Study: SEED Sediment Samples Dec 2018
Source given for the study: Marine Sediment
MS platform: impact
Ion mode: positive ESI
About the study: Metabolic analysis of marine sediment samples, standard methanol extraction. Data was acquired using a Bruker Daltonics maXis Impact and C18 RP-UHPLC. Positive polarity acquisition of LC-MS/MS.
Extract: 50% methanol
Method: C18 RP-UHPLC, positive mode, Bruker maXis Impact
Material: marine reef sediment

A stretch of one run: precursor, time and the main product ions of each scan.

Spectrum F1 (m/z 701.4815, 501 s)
<p m="701.481" h="100"/>

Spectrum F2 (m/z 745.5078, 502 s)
<p m="158.964" h="1"/>
<p m="200.952" h="3"/>
<p m="216.918" h="1"/>
<p m="226.955" h="1"/>
<p m="336.925" h="1"/>
<p m="404.913" h="1"/>
<p m="463.256" h="1"/>
<p m="743.465" h="1"/>
<p m="745.507" h="100"/>

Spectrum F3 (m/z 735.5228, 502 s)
<p m="200.951" h="8"/>
<p m="216.921" h="3"/>
<p m="226.952" h="3"/>
<p m="336.929" h="4"/>
<p m="437.183" h="3"/>
<p m="732.949" h="3"/>
<p m="733.468" h="5"/>
<p m="735.522" h="100"/>

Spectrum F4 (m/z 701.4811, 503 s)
<p m="90.977" h="4"/>
<p m="158.965" h="3"/>
<p m="174.952" h="2"/>
<p m="226.952" h="21"/>
<p m="294.936" h="2"/>
<p m="362.931" h="2"/>
<p m="644.010" h="3"/>
<p m="699.444" h="4"/>
<p m="701.481" h="100"/>

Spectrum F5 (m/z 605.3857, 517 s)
<p m="90.977" h="4"/>
<p m="158.965" h="4"/>
<p m="200.952" h="22"/>
<p m="226.949" h="3"/>
<p m="272.858" h="2"/>
<p m="336.929" h="4"/>
<p m="603.432" h="3"/>
<p m="605.386" h="100"/>

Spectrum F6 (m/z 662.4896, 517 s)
<p m="158.964" h="13"/>
<p m="200.955" h="23"/>
<p m="216.923" h="14"/>
<p m="495.263" h="13"/>
<p m="627.401" h="19"/>
<p m="659.436" h="19"/>
<p m="662.492" h="100"/>

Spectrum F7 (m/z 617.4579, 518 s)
<p m="168.003" h="2"/>
<p m="267.943" h="2"/>
<p m="269.939" h="3"/>
<p m="287.951" h="2"/>
<p m="288.931" h="2"/>
<p m="289.941" h="4"/>
<p m="290.929" h="2"/>
<p m="291.939" h="3"/>
<p m="329.958" h="2"/>
<p m="331.954" h="4"/>
<p m="351.964" h="3"/>
<p m="352.942" h="2"/>
<p m="393.970" h="11"/>
<p m="411.978" h="2"/>
<p m="413.978" h="5"/>
<p m="415.974" h="5"/>
<p m="455.987" h="8"/>
<p m="457.984" h="3"/>
<p m="475.991" h="7"/>
<p m="477.989" h="19"/>
<p m="540.005" h="39"/>
<p m="541.006" h="2"/>
<p m="558.017" h="14"/>
<p m="583.373" h="6"/>
<p m="583.870" h="4"/>
<p m="584.378" h="2"/>
<p m="615.382" h="2"/>
<p m="617.461" h="100"/>

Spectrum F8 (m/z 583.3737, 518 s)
<p m="158.963" h="3"/>
<p m="311.291" h="2"/>
<p m="320.859" h="2"/>
<p m="558.022" h="3"/>
<p m="583.374" h="100"/>

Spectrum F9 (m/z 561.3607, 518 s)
<p m="311.294" h="3"/>
<p m="559.134" h="3"/>
<p m="561.361" h="100"/>

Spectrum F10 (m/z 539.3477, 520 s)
<p m="90.978" h="1"/>
<p m="128.955" h="2"/>
<p m="158.961" h="1"/>
<p m="200.952" h="10"/>
<p m="282.279" h="2"/>
<p m="311.295" h="2"/>
<p m="312.298" h="1"/>
<p m="539.348" h="100"/>

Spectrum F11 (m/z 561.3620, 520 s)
<p m="90.976" h="7"/>
<p m="128.956" h="6"/>
<p m="158.964" h="11"/>
<p m="184.887" h="7"/>
<p m="218.919" h="6"/>
<p m="226.951" h="8"/>
<p m="559.130" h="14"/>
<p m="559.430" h="5"/>
<p m="559.525" h="10"/>
<p m="561.360" h="100"/>

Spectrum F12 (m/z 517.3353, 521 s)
<p m="89.061" h="1"/>
<p m="128.952" h="2"/>
<p m="184.888" h="2"/>
<p m="311.298" h="4"/>
<p m="517.335" h="100"/>

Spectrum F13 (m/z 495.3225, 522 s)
<p m="128.951" h="2"/>
<p m="158.963" h="7"/>
<p m="311.293" h="2"/>
<p m="495.322" h="100"/>

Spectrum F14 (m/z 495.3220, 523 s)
<p m="90.961" h="3"/>
<p m="90.977" h="9"/>
<p m="158.964" h="12"/>
<p m="184.890" h="7"/>
<p m="226.951" h="5"/>
<p m="242.845" h="3"/>
<p m="495.321" h="100"/>

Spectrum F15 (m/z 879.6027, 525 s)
<p m="158.962" h="1"/>
<p m="200.952" h="1"/>
<p m="226.949" h="1"/>
<p m="336.927" h="1"/>
<p m="877.586" h="1"/>
<p m="879.601" h="100"/>

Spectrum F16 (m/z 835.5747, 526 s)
<p m="200.952" h="1"/>
<p m="226.951" h="2"/>
<p m="833.560" h="3"/>
<p m="835.576" h="100"/>

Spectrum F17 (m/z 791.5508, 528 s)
<p m="158.965" h="1"/>
<p m="200.952" h="1"/>
<p m="226.951" h="1"/>
<p m="789.535" h="5"/>
<p m="791.550" h="100"/>

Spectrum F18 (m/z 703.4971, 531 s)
<p m="158.963" h="16"/>
<p m="200.952" h="7"/>
<p m="226.952" h="46"/>
<p m="242.949" h="3"/>
<p m="294.865" h="3"/>
<p m="310.837" h="3"/>
<p m="362.859" h="4"/>
<p m="362.924" h="5"/>
<p m="701.491" h="7"/>
<p m="703.497" h="100"/>

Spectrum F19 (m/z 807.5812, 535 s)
<p m="90.976" h="1"/>
<p m="158.966" h="2"/>
<p m="200.949" h="2"/>
<p m="216.925" h="1"/>
<p m="226.953" h="2"/>
<p m="329.235" h="1"/>
<p m="336.930" h="2"/>
<p m="807.581" h="100"/>

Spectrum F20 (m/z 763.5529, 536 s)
<p m="90.978" h="1"/>
<p m="158.964" h="1"/>
<p m="200.955" h="1"/>
<p m="216.924" h="2"/>
<p m="226.952" h="2"/>
<p m="354.899" h="1"/>
<p m="420.888" h="1"/>
<p m="730.487" h="1"/>
<p m="730.986" h="1"/>
<p m="739.465" h="1"/>
<p m="740.131" h="1"/>
<p m="763.555" h="100"/>

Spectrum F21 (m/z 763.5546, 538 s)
<p m="90.978" h="3"/>
<p m="158.965" h="6"/>
<p m="200.949" h="3"/>
<p m="216.921" h="7"/>
<p m="218.921" h="4"/>
<p m="226.952" h="21"/>
<p m="352.897" h="5"/>
<p m="420.810" h="3"/>
<p m="420.882" h="2"/>
<p m="430.911" h="2"/>
<p m="730.484" h="2"/>
<p m="739.798" h="2"/>
<p m="761.555" h="3"/>
<p m="763.556" h="100"/>

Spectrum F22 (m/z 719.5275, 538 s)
<p m="174.955" h="1"/>
<p m="226.951" h="1"/>
<p m="242.940" h="1"/>
<p m="310.835" h="1"/>
<p m="310.926" h="1"/>
<p m="378.828" h="1"/>
<p m="378.911" h="1"/>
<p m="719.528" h="100"/>

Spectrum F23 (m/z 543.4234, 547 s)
<p m="64.978" h="1"/>
<p m="90.977" h="1"/>
<p m="184.886" h="1"/>
<p m="200.952" h="11"/>
<p m="216.923" h="1"/>
<p m="218.921" h="1"/>
<p m="226.878" h="1"/>
<p m="252.876" h="1"/>
<p m="256.258" h="1"/>
<p m="283.268" h="1"/>
<p m="284.297" h="1"/>
<p m="311.289" h="1"/>
<p m="336.926" h="1"/>
<p m="540.538" h="1"/>
<p m="541.353" h="1"/>
<p m="541.547" h="1"/>
<p m="543.423" h="100"/>

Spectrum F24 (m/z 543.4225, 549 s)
<p m="90.978" h="3"/>
<p m="158.964" h="4"/>
<p m="184.889" h="4"/>
<p m="200.952" h="54"/>
<p m="216.926" h="4"/>
<p m="226.881" h="5"/>
<p m="226.958" h="2"/>
<p m="252.877" h="6"/>
<p m="284.810" h="3"/>
<p m="294.863" h="4"/>
<p m="311.289" h="3"/>
<p m="320.864" h="5"/>
<p m="336.927" h="4"/>
<p m="540.542" h="5"/>
<p m="541.536" h="3"/>
<p m="543.422" h="100"/>

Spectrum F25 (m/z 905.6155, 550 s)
<p m="90.979" h="2"/>
<p m="158.965" h="5"/>
<p m="200.953" h="5"/>
<p m="226.950" h="13"/>
<p m="232.909" h="3"/>
<p m="310.931" h="3"/>
<p m="358.856" h="2"/>
<p m="362.926" h="6"/>
<p m="430.913" h="7"/>
<p m="877.567" h="3"/>
<p m="901.584" h="2"/>
<p m="905.618" h="100"/>

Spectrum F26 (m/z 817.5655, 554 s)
<p m="90.976" h="2"/>
<p m="158.965" h="1"/>
<p m="200.952" h="2"/>
<p m="216.925" h="2"/>
<p m="226.952" h="4"/>
<p m="227.200" h="1"/>
<p m="242.938" h="1"/>
<p m="336.922" h="1"/>
<p m="352.897" h="1"/>
<p m="378.923" h="1"/>
<p m="412.852" h="1"/>
<p m="420.872" h="1"/>
<p m="817.565" h="100"/>

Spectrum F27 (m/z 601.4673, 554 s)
<p m="90.977" h="1"/>
<p m="158.965" h="2"/>
<p m="190.924" h="2"/>
<p m="200.952" h="17"/>
<p m="218.920" h="1"/>
<p m="226.951" h="3"/>
<p m="326.899" h="3"/>
<p m="336.925" h="1"/>
<p m="598.411" h="2"/>
<p m="598.904" h="1"/>
<p m="599.406" h="1"/>
<p m="601.466" h="100"/>

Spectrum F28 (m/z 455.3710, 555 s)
<p m="90.977" h="7"/>
<p m="184.888" h="27"/>
<p m="252.876" h="5"/>
<p m="270.314" h="6"/>
<p m="455.371" h="100"/>

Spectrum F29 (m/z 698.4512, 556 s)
<p m="90.977" h="6"/>
<p m="158.964" h="19"/>
<p m="200.952" h="17"/>
<p m="216.923" h="7"/>
<p m="218.923" h="5"/>
<p m="226.951" h="66"/>
<p m="294.865" h="11"/>
<p m="310.934" h="6"/>
<p m="362.846" h="10"/>
<p m="430.911" h="5"/>
<p m="463.104" h="6"/>
<p m="664.451" h="6"/>
<p m="695.475" h="6"/>
<p m="698.451" h="100"/>

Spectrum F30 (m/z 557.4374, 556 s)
<p m="90.978" h="8"/>
<p m="158.966" h="8"/>
<p m="184.890" h="4"/>
<p m="200.951" h="4"/>
<p m="216.923" h="3"/>
<p m="218.921" h="2"/>
<p m="226.952" h="10"/>
<p m="554.880" h="3"/>
<p m="557.439" h="100"/>
